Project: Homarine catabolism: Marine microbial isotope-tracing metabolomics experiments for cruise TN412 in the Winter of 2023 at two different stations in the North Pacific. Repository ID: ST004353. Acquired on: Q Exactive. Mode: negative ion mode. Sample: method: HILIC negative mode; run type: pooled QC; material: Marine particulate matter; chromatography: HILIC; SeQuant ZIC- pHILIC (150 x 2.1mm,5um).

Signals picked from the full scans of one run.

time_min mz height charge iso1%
19.16 164.065 4.2e4 - -
19.16 217.073 4.2e4 - -
19.17 82.040 4.4e5 - -
19.17 107.024 4.1e5 - -
19.17 108.019 2.8e5 - -
19.17 97.040 2.8e5 - -
19.17 94.040 8.0e4 - -
19.17 162.078 6.0e4 - -
19.17 116.034 4.5e4 - -
19.17 237.124 4.4e4 - -
19.19 118.040 4.5e5 - -
19.19 90.009 4.1e5 - -
19.19 110.035 4.1e5 - -
19.19 123.055 3.7e5 - -
19.19 76.987 3.6e5 - -
19.19 65.997 3.6e5 - -
19.19 93.008 3.4e5 - -
19.19 162.067 2.8e5 - -
19.19 119.024 2.5e5 - -
19.19 189.078 2.4e5 - -
19.19 99.019 2.3e5 - -
19.19 69.008 2.2e5 - -
19.19 160.051 1.9e5 - -
19.19 133.040 1.8e5 - -
19.19 173.046 1.6e5 - -
19.19 84.019 1.4e5 - -
19.19 117.020 1.4e5 - -
19.19 138.030 1.3e5 - -
19.19 120.019 1.2e5 - -
19.19 160.062 1.0e5 - -
19.19 79.029 1.0e5 - -
19.19 147.030 9.3e4 - -
19.19 243.100 6.2e4 - -
19.19 230.105 6.2e4 - -
19.19 180.077 6.0e4 - -
19.19 249.970 5.1e4 - -
19.19 199.062 5.0e4 - -
19.19 85.040 4.8e4 - -
19.19 226.073 4.3e4 - -
19.20 201.078 9.3e4 - -
19.20 164.082 7.1e4 - -
19.20 149.054 6.1e4 - -
19.22 183.067 7.4e4 - -
19.22 219.088 4.4e4 - -
19.23 211.912 4.8e4 - -
19.23 241.084 4.4e4 - -
19.31 190.918 4.3e4 - -
19.33 210.078 8.3e4 - -
19.33 174.940 5.9e4 - -
19.33 108.044 4.1e4 - -
19.36 182.955 4.7e4 - -
19.37 339.870 5.9e4 - -
19.37 149.035 5.1e4 - -
19.37 314.881 4.5e4 - -
19.39 265.910 5.9e4 - -
19.39 131.082 5.3e4 - -
19.39 277.890 4.1e4 - -
19.42 173.104 1.6e5 - -
19.45 61.027 7.3e4 - -
19.47 297.886 5.5e4 - -
19.47 180.077 4.6e4 - -
19.47 142.962 4.3e4 - -
19.48 199.062 5.4e4 - -
19.48 185.046 5.1e4 - -
19.48 148.062 4.1e4 - -
19.50 203.929 4.7e4 - -
19.55 247.912 4.3e4 - -
19.58 61.017 2.4e5 - -
19.58 76.987 2.3e5 - -
19.58 107.037 6.4e4 - -
19.58 155.036 5.5e4 - -
19.58 80.916 5.3e4 - -
19.58 177.041 5.1e4 - -
19.58 93.028 4.4e4 - -
19.61 172.051 4.8e4 - -
19.61 215.010 4.3e4 - -
19.62 220.916 4.5e4 - -
19.65 289.897 5.7e4 - -
19.65 96.019 4.7e4 - -
19.65 150.959 4.1e4 - -
19.69 61.002 1.1e5 - -
19.69 348.869 4.6e4 - -
19.70 265.910 5.6e4 - -
19.70 220.084 4.7e4 - -
19.72 61.005 4.5e4 - -
19.75 306.885 4.2e4 - -
19.75 125.071 4.2e4 - -
19.76 76.987 2.6e5 - -
19.76 104.024 8.7e4 - -
19.76 61.004 6.1e4 - -
19.76 338.896 4.7e4 - -
19.76 116.034 4.1e4 - -
19.78 140.046 1.6e5 - -
19.78 225.089 6.0e4 - -
19.80 164.065 4.5e4 - -
19.81 61.017 2.9e5 - -
19.84 178.915 5.3e4 - -
19.86 318.858 6.7e4 - -
19.87 61.017 3.5e5 - -
19.87 339.871 5.5e4 - -
19.87 211.073 4.4e4 - -
19.87 211.912 4.3e4 - -
19.87 162.030 4.2e4 - -
19.89 236.915 5.3e4 - -
19.91 152.046 1.4e5 - -
19.91 203.057 4.4e4 - -
19.92 122.035 4.6e5 - -
19.92 117.020 8.4e4 - -
19.92 165.041 5.7e4 - -
19.94 222.915 1.3e5 - -
19.94 213.074 1.2e5 - -
19.94 176.046 5.4e4 - -
19.94 169.098 4.2e4 - -
20.00 206.937 4.5e4 - -
20.00 182.955 4.1e4 - -
20.01 256.947 4.2e4 - -
20.03 122.035 4.1e5 - -
20.03 169.051 4.6e4 - -
20.03 112.985 4.6e4 - -
20.03 242.105 4.3e4 - -
20.03 190.974 4.2e4 - -
20.05 238.949 1.0e5 - -
20.05 61.003 8.9e4 - -
20.05 117.020 6.4e4 - -
20.05 314.882 4.8e4 - -
20.05 203.929 4.5e4 - -
20.06 162.030 4.8e4 - -
20.08 87.044 2.1e5 - -
20.08 91.021 1.9e5 - -
20.09 137.940 1.2e5 - -
20.09 218.068 4.2e4 - -
20.11 211.073 5.0e4 - -
20.16 61.017 2.0e5 - -
20.16 84.027 7.6e4 - -
20.17 121.051 4.1e5 - -
20.17 111.019 1.9e5 - -
20.17 138.030 1.3e5 - -
20.17 200.057 6.7e4 - -
20.17 149.054 5.6e4 - -
20.17 212.236 5.4e4 - -
20.17 211.912 5.4e4 - -
20.17 256.947 4.5e4 - -
20.19 61.027 7.1e4 - -
20.19 117.020 6.7e4 - -
20.19 212.019 4.1e4 - -
20.20 116.034 5.1e4 - -
20.20 247.912 4.6e4 - -
20.22 158.035 6.6e4 - -
20.23 289.897 5.7e4 - -
20.23 166.957 5.0e4 - -
20.25 346.878 6.3e4 - -
20.25 122.071 5.3e4 - -
20.25 249.970 4.8e4 - -
20.26 245.914 5.9e4 - -
20.28 164.939 4.3e4 - -
20.30 61.005 5.4e4 - -
20.31 117.020 5.4e4 - -
20.33 98.966 5.4e4 - -
20.33 264.900 4.4e4 - -
20.34 78.918 4.4e4 - -
20.36 176.082 5.1e4 - -
20.36 61.004 4.7e4 - -
20.37 76.987 3.4e5 - -
20.37 116.034 4.4e4 - -
20.39 98.035 1.1e5 - -
20.39 110.043 1.1e5 - -
20.39 72.992 5.1e4 - -
20.39 85.003 4.8e4 - -
20.39 147.056 4.6e4 - -
20.39 248.922 4.6e4 - -
20.39 97.003 4.3e4 - -
20.41 95.024 3.9e5 - -
20.41 107.043 2.5e5 - -
20.41 111.055 2.2e5 - -
20.41 210.059 1.6e5 - -
20.41 150.030 1.3e5 - -
20.41 94.004 1.0e5 - -
20.41 203.093 7.8e4 - -
20.41 96.019 6.6e4 - -
20.41 262.908 6.1e4 - -
20.41 172.051 5.2e4 - -
20.41 121.059 4.8e4 - -
20.41 85.040 4.5e4 - -
20.41 190.974 4.5e4 - -
20.41 167.057 4.5e4 - -
20.41 153.030 4.2e4 - -
20.42 125.035 2.2e5 - -
20.42 137.035 1.7e5 - -
20.42 141.001 9.5e4 - -
20.42 112.998 7.7e4 - -
20.42 126.030 7.1e4 - -
20.42 117.019 6.2e4 - -
20.42 93.019 6.0e4 - -
20.42 143.035 6.0e4 - -
20.42 198.956 6.0e4 - -
20.42 135.019 5.3e4 - -
20.42 158.072 5.1e4 - -
20.42 203.057 4.7e4 - -
20.42 108.044 4.6e4 - -
20.44 61.027 6.8e4 - -
